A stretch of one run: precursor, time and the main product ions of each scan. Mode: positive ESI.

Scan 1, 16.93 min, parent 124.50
# Vs (>70%)
118.0863
# S (30-70%)
58.0655
# M (10-30%)
59.0498 59.0728 65.0385 72.0806 73.0638 91.0525 121.0284 122.0936
# W (<10%)
58.0300 77.0367 79.0536 93.0574 100.0752 106.0676 108.0836 119.0890

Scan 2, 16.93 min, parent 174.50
# Vs (>70%)
158.1547
# S (30-70%)
135.0428 149.0257
# M (10-30%)
77.0377 91.0555 93.0638 105.0702 107.0490 112.8967 115.0542 116.0652 117.0724 128.0595 130.0681 135.1108 142.0699 162.1136 172.1087

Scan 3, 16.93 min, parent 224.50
# Vs (>70%)
149.0211 205.1567
# S (30-70%)
159.0612
# M (10-30%)
77.0366 93.0684 95.0843 121.0638 133.0999 165.0546 177.1247 203.1377 206.1631 207.1657 214.0908 217.1096 219.1738 220.1775 222.1100

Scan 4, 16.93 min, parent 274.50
# Vs (>70%)
149.0225
# M (10-30%)
150.0245 256.2989
# W (<10%)
57.0684 121.0285 123.1165 133.0983 135.1173 197.1138 201.0500 205.0851 251.1964 252.1606 257.3014 264.2592 270.2791 270.3143 271.2764

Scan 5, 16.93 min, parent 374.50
# Vs (>70%)
365.2913
# S (30-70%)
59.0488 149.0242 173.1533 351.1948 367.1552 372.3131
# M (10-30%)
115.1103 119.0484 327.2509 354.2867 355.0718 355.2279 357.2816 361.2380 366.2950 369.2837 371.2314

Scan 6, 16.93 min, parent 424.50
# Vs (>70%)
369.2815
# S (30-70%)
355.2614 357.2801 387.2892 403.2495
# M (10-30%)
133.1011 159.1161 337.2485 356.2657 358.2887 370.2834 373.2699 388.2957 405.3102 407.3069 408.3085 415.2988 422.3295

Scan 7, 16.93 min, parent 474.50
# Vs (>70%)
465.3402
# S (30-70%)
157.1221 184.0724 337.2743 341.0187 445.1228 461.2698 466.3289
# M (10-30%)
57.0321 215.1618 429.0893 430.0934 446.1252 453.2176 460.2820 462.2811 467.3402 468.3406

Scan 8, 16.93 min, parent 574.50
# Vs (>70%)
558.2938
# S (30-70%)
499.2214 559.2980 560.2954 568.3392
# M (10-30%)
104.1071 500.2250 523.2234 566.3203 569.3445
# W (<10%)
184.0729 501.2220 507.2472 520.3376 524.2275 557.2667 561.3011 567.3201

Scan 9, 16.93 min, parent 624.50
# Vs (>70%)
616.1789
# S (30-70%)
617.1829
# M (10-30%)
558.2980 618.1828
# W (<10%)
355.0712 499.2286 542.3260 544.3431 557.1669 559.3014 606.2982 607.2990 610.1813 611.1907 612.1863 614.1873 615.1837 619.1854

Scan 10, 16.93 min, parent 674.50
# Vs (>70%)
616.1757
# S (30-70%)
617.1796
# M (10-30%)
558.2933 618.1828 654.1331 661.2883 662.2860
# W (<10%)
313.1548 582.2915 610.1400 611.1445 614.1807 615.1876 638.1584 655.1359 661.1713 663.2866 672.1379

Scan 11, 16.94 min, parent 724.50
# Vs (>70%)
558.2953 655.1360
# S (30-70%)
616.1716 656.1407 701.1299
# M (10-30%)
184.0719 499.2216 559.2963 582.2965 611.1418 617.1874 654.1513 673.1512 701.2441 702.1490 703.5773 709.4236 711.4352

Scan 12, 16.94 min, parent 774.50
# Vs (>70%)
558.2936
# S (30-70%)
559.3030 616.1762 758.2344
# M (10-30%)
542.3123 582.3046 617.1745 751.4805 752.4811 753.5048 757.4470 759.2168 760.2065 763.4937 766.0790 767.4587 772.2274
# W (<10%)
759.3970

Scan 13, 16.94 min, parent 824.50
# Vs (>70%)
558.2953
# S (30-70%)
616.1878 654.1381
# M (10-30%)
499.2187 542.3271 559.3098 582.2961 610.1600 617.1874 638.1644 655.1262 766.0152 801.5236 804.3986 807.5372 808.5092 812.5337 818.5902

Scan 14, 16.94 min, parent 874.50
# Vs (>70%)
558.2972
# S (30-70%)
542.3247 616.1768
# M (10-30%)
499.2343 543.3296 559.3040 566.3228 582.2981 617.1777 858.5569
# W (<10%)
520.3463 560.2999 583.2848 614.1830 851.7717 860.0451 865.5737 870.5643

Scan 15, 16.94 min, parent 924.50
# Vs (>70%)
558.2923
# S (30-70%)
616.1684
# M (10-30%)
542.3198 559.2941 582.3027 617.1800 908.5303
# W (<10%)
499.2215 560.2950 583.2964 584.3062 654.1313 906.5270 909.5293 910.2489 910.5634 913.9787 916.3586

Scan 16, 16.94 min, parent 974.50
# Vs (>70%)
558.2936
# M (10-30%)
520.3372 542.3138 559.2998 582.2903 616.1764 617.1767 964.3262
# W (<10%)
499.2245 560.2963 583.3072 584.2914 654.1293 694.3743 959.5521 964.1664 966.3538 969.1925

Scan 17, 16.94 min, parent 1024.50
# Vs (>70%)
558.2972
# S (30-70%)
520.3428 542.3248 559.2988 616.1759
# M (10-30%)
521.3441 560.3055 582.3029 583.3064 617.1786 1022.6657
# W (<10%)
104.1072 543.3213 544.3432 1008.6228 1011.8933 1013.9826 1018.5541

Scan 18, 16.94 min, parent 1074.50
# Vs (>70%)
558.2987 1063.6801
# S (30-70%)
1061.6599 1062.6704 1064.6703
# M (10-30%)
542.3235 559.3019 582.2982 616.1807 1065.6693
# W (<10%)
520.3431 543.3253 544.3416 560.3001 1060.6361 1066.6180 1066.6919 1071.8812

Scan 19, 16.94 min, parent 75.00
# Vs (>70%)
59.0476
# M (10-30%)
52.9992 60.0475 60.0775 69.0426 72.0792
# W (<10%)
51.0231 53.0366 55.0533 56.0488 61.0271 61.0352 65.0387 68.8272 72.0461

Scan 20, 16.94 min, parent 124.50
# Vs (>70%)
58.0646 118.0852
# S (30-70%)
59.0486
# M (10-30%)
59.0722 65.0377 72.0781 73.0631 91.0533 93.0652 107.0660 119.0883 121.0295 121.0927
# W (<10%)
61.0599 77.0384 92.0502 114.0916 122.0977

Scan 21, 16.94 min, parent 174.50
# Vs (>70%)
149.0212 158.1526
# S (30-70%)
135.0426
# M (10-30%)
93.0639 102.0901 105.0678 107.0477 131.0831 133.0614 133.0960 135.1015 143.0823 151.1078 158.0955 159.1550 162.1113 163.1221 164.1291

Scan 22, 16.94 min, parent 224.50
# Vs (>70%)
205.1571
# S (30-70%)
149.0223 220.1816
# M (10-30%)
93.0684 129.0627 135.1150 145.1003 159.0673 165.0532 169.1040 175.1473 186.1284 203.1343 206.1645 207.1722 209.1543 217.1081 219.1740

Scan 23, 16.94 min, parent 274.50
# Vs (>70%)
149.0230
# M (10-30%)
150.0264 256.2995
# W (<10%)
57.0692 81.0686 121.0293 201.0488 205.0843 233.1567 251.1875 252.2137 253.1709 256.1738 257.3040 267.1832 270.2790 270.3161 271.3185

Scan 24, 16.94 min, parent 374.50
# Vs (>70%)
365.2865 372.3117
# S (30-70%)
149.0224 173.1523 351.1899 366.2959 367.1514 369.2792
# M (10-30%)
59.0496 175.1338 328.2531 331.2540 353.1979 354.2846 355.0693 355.1140 356.0682 357.2794

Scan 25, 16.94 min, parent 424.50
# Vs (>70%)
369.2775 387.2884
# S (30-70%)
355.2640 357.2777 403.2430 406.2760 408.3082 409.3113 422.3259
# M (10-30%)
337.2509 358.2844 370.2847 373.2693 385.2758 386.2782 388.2957 404.2554 410.3221

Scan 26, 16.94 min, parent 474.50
# Vs (>70%)
465.3427
# S (30-70%)
157.1206 184.0722 337.2729 341.0204 445.1134 461.2645 466.3280 468.3460
# M (10-30%)
147.0658 215.1658 338.2722 342.0168 429.0892 445.3267 446.1270 460.2817 467.3423

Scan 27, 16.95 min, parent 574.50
# Vs (>70%)
558.2969
# S (30-70%)
499.2248 559.3016 568.3418
# M (10-30%)
104.1074 500.2294 523.2249 560.2996 566.3226
# W (<10%)
184.0744 501.2269 507.2511 520.3424 524.2300 561.3011 567.3239 569.3444 570.3420

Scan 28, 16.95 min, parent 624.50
# Vs (>70%)
616.1765
# S (30-70%)
617.1805
# M (10-30%)
558.2957 618.1833
# W (<10%)
355.0700 499.2239 542.3239 557.1657 558.1628 559.2971 606.2972 607.3016 610.1816 611.1869 612.1775 614.1793 615.1804 619.1794

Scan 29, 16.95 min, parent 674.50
# Vs (>70%)
616.1758
# S (30-70%)
617.1791 661.2889
# M (10-30%)
558.2907 654.1292 655.1335 662.2849
# W (<10%)
313.1533 582.2956 610.1378 614.1813 615.1757 618.1763 638.1614 639.1581 661.1804 663.2874 672.1424

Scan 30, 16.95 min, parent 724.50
# Vs (>70%)
558.2963 655.1379
# S (30-70%)
184.0739 611.1406 616.1845 656.1323 701.1404 702.1381
# M (10-30%)
559.3047 582.3035 654.1382 673.1526 701.2498 703.1387 703.5813 707.4423 709.4286 711.4404

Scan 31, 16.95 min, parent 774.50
# Vs (>70%)
558.2998
# S (30-70%)
559.2960 616.1790
# M (10-30%)
499.2280 542.3196 560.2994 582.3018 751.4600 755.4507 758.2283 758.4760 762.5270 763.4846 764.4811 766.4299 767.4653 768.4542 770.5117

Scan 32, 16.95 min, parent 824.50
# Vs (>70%)
558.2958
# M (10-30%)
542.3300 559.3026 560.3035 582.2973 616.1827 617.1804 654.1324 655.1415 699.2358 806.5141 807.0074 807.5118 808.5105 809.4550 822.5914
# W (<10%)
499.2243 818.5834

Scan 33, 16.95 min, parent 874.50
# Vs (>70%)
558.2964
# S (30-70%)
542.3200 559.3013 616.1735
# M (10-30%)
543.3229 560.2964 582.2948 617.1755 862.5515
# W (<10%)
499.2195 520.3478 561.2843 566.3235 567.3348 583.2963 622.4487 860.5665 872.1703

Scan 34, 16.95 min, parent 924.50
# Vs (>70%)
558.2968
# S (30-70%)
559.3026 616.1772
# M (10-30%)
542.3254 560.3083 582.3028 617.1790 908.2705 908.5068 909.5183
# W (<10%)
499.2223 607.3122 902.5774 904.4835 907.4836 910.2842 915.4861 915.9668

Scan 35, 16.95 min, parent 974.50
# Vs (>70%)
558.2982
# S (30-70%)
542.3217 559.2980
# M (10-30%)
520.3424 560.2955 582.2957 583.3030 616.1745 617.1797 966.6830 971.4452
# W (<10%)
543.3132 654.1412 956.1107 959.5862 960.4963 968.3691 970.3948

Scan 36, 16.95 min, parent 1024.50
# Vs (>70%)
558.2977
# S (30-70%)
520.3408 559.3056
# M (10-30%)
521.3502 542.3258 560.3036 582.2994 583.3023 616.1782 617.1906 1004.5547 1010.6027 1016.6396
# W (<10%)
543.3304 1010.9193 1015.6364 1020.5379 1020.6723

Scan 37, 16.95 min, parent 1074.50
# Vs (>70%)
558.2955 1063.6704
# S (30-70%)
559.2963 582.2940 1061.6381 1062.6713 1064.6768 1065.6908
# M (10-30%)
520.3471 542.3224 543.3199 544.3365 560.2979 616.1787 1061.3813
# W (<10%)
1056.3877 1066.5283 1068.6365

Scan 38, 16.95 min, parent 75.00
# Vs (>70%)
59.0512
# M (10-30%)
60.0515
# W (<10%)
53.0022 53.0389 54.0036 54.0374 55.0118 55.0534 56.0498 57.0690 58.8732 60.0803 61.0330 69.0442 70.0676 72.0461 72.0806 73.0653

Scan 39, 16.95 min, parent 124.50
# Vs (>70%)
118.0847
# S (30-70%)
58.0643 59.0478
# M (10-30%)
59.0716 65.0380 72.0794 119.0877 121.0286 122.0943
# W (<10%)
61.0300 73.0644 77.0370 80.0511 91.0513 93.0569 106.0674 108.0793 121.0983

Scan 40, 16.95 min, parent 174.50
# Vs (>70%)
158.1533
# S (30-70%)
135.0445 149.0240
# M (10-30%)
77.0388 89.0580 91.0524 93.0654 102.0882 107.0463 121.0273 135.1045 157.0901 158.0972 162.1134 163.0403 163.1178 164.1097 170.0983

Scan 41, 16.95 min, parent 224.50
# Vs (>70%)
149.0222 205.1598
# S (30-70%)
159.0628 220.1799
# M (10-30%)
91.0526 129.0687 158.0270 165.0542 175.1467 177.0557 179.0996 207.0388 207.1551 209.1536 214.0895 217.1084 219.1788 221.1842

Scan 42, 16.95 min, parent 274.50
# Vs (>70%)
149.0239
# M (10-30%)
150.0272 256.3016
# W (<10%)
57.0697 121.0298 151.1107 161.0992 177.1297 201.0470 205.0868 223.1248 239.1488 251.1544 255.1784 257.3036 264.2323 270.3172 271.3188

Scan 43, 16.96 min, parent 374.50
# Vs (>70%)
365.2853
# S (30-70%)
149.0229 351.1891 354.2803 355.0658 357.2762 367.1539 372.3103
# M (10-30%)
59.0478 103.0746 173.1515 175.1297 293.2146 365.1643 366.2875 369.2708 370.2833 371.2332

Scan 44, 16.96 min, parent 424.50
# Vs (>70%)
369.2760 387.2882 403.2426 422.3209
# S (30-70%)
355.2666 357.2775 370.2834 406.2639 408.3077
# M (10-30%)
337.2570 373.2758 385.2737 388.2917 404.2502 405.2940 409.3105 410.3080 415.2683

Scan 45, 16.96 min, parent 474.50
# Vs (>70%)
465.3423 466.3235
# S (30-70%)
157.1211 184.0730 337.2726 341.0208 445.1154 461.2704 468.3458
# M (10-30%)
215.1636 429.0870 446.1229 447.1203 457.2601 460.2803 462.2780 467.3266 469.3497

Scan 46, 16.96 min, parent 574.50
# Vs (>70%)
558.2903 559.2944
# S (30-70%)
499.2199
# M (10-30%)
104.1050 500.2244 523.2195 560.2938 561.2952 566.3207 568.3362 569.3378
# W (<10%)
184.0725 501.2189 507.2447 520.3369 524.2238 557.2703 567.3161

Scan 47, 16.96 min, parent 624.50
# Vs (>70%)
616.1777
# S (30-70%)
617.1825
# M (10-30%)
618.1832
# W (<10%)
355.0723 499.2259 542.3262 557.1605 558.1667 558.2984 559.2997 606.2958 607.2952 610.1885 611.1807 612.1900 614.1866 615.1835 619.1844

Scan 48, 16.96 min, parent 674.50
# Vs (>70%)
616.1771
# S (30-70%)
617.1840 661.2866
# M (10-30%)
558.2961 618.1816 654.1327 655.1309 662.2905
# W (<10%)
313.1544 495.1475 582.2879 610.1420 614.1809 615.1860 638.1606 663.2856 663.4111 672.1473

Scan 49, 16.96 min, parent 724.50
# Vs (>70%)
558.2986 616.1774 655.1349
# S (30-70%)
582.2983 656.1375 701.1431 702.1501 703.5860
# M (10-30%)
184.0748 559.3020 611.1500 617.1757 654.1538 676.1223 701.2329 709.4398 711.4387 722.1284

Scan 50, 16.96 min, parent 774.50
# Vs (>70%)
558.2946
# S (30-70%)
559.3029 616.1765 767.4565
# M (10-30%)
499.2191 582.2924 617.1719 751.4799 756.4218 758.2264 759.2252 760.2227 761.4120 762.5138 763.5079 764.1144 766.4445 768.4748

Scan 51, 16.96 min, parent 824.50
# Vs (>70%)
558.2913
# S (30-70%)
616.1761
# M (10-30%)
499.2185 542.3183 559.2974 560.3032 582.2938 610.1455 617.1846 654.1343 655.1244 801.4072 805.4203 808.0204 808.5000 814.5599 818.4839
# W (<10%)
806.5162

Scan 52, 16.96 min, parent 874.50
# Vs (>70%)
558.2919
# M (10-30%)
542.3214 559.2972 582.2990 616.1686 617.1793
# W (<10%)
499.2180 520.3399 543.3205 544.3438 560.2883 583.3104 618.1761 851.7546 853.5289 854.0928 858.4714 865.2421

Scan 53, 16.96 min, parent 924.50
# Vs (>70%)
558.2928
# S (30-70%)
616.1752
# M (10-30%)
499.2089 520.3329 542.3199 543.3234 559.2961 582.2950 907.4335 908.4944 921.9805
# W (<10%)
560.3049 583.3036 909.0377 911.4443 911.9178 913.9827 916.5602

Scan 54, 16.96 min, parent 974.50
# Vs (>70%)
558.2956
# S (30-70%)
559.3024
# M (10-30%)
520.3450 542.3226 560.2977 582.2908 616.1762 953.9910 971.4860
# W (<10%)
499.2234 543.3218 566.3186 583.3076 617.1881 902.2657 954.3247 959.5135 960.5850

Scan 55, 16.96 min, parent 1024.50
# Vs (>70%)
558.2928
# S (30-70%)
520.3373 559.2967 582.2903 616.1739
# M (10-30%)
499.2180 521.3405 542.3198 544.3375 560.2926 583.3000 617.1714 1008.5870 1011.5302 1016.6729 1021.3566 1021.6141
# W (<10%)
1020.8881

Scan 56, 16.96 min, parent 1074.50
# Vs (>70%)
558.2958 1063.6630
# S (30-70%)
559.3008 1061.6449 1064.6719
# M (10-30%)
520.3423 542.3270 560.3049 582.3044 616.1790 1054.6353 1062.6780 1063.8539 1065.6832 1066.6680
# W (<10%)
544.3373 1062.5665 1071.6593

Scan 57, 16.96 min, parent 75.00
# Vs (>70%)
59.0507
# M (10-30%)
53.0026 69.0455
# W (<10%)
51.0231 53.0396 54.0062 55.0524 56.0485 58.0310 58.0677 60.0497 60.0805 61.0272 61.0413 65.0388 71.0526 72.0417 72.0791

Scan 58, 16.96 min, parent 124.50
# Vs (>70%)
118.0847
# S (30-70%)
58.0640
# M (10-30%)
55.0535 59.0473 59.0720 65.0380 73.0639 121.0273
# W (<10%)
57.8888 67.0523 72.0786 77.0373 91.0523 93.0399 103.0536 114.0882 117.0651 120.0805

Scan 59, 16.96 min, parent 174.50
# Vs (>70%)
158.1555
# S (30-70%)
135.0443 149.0262 162.1148 170.0947
# M (10-30%)
65.0394 77.0403 89.0599 102.0915 105.0703 107.0481 118.0920 133.0669 135.0992 151.1192 157.0870 158.1001 163.0441

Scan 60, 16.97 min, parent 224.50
# Vs (>70%)
149.0240 205.1602
# S (30-70%)
77.0385 165.0557
# M (10-30%)
69.0698 73.0645 91.0548 93.0705 95.0852 129.0703 141.0005 145.1040 159.0636 203.1453 207.0338 220.1838 221.1458 222.1143

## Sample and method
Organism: Homo sapiens
Acquired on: TripleTOF 5600+
Study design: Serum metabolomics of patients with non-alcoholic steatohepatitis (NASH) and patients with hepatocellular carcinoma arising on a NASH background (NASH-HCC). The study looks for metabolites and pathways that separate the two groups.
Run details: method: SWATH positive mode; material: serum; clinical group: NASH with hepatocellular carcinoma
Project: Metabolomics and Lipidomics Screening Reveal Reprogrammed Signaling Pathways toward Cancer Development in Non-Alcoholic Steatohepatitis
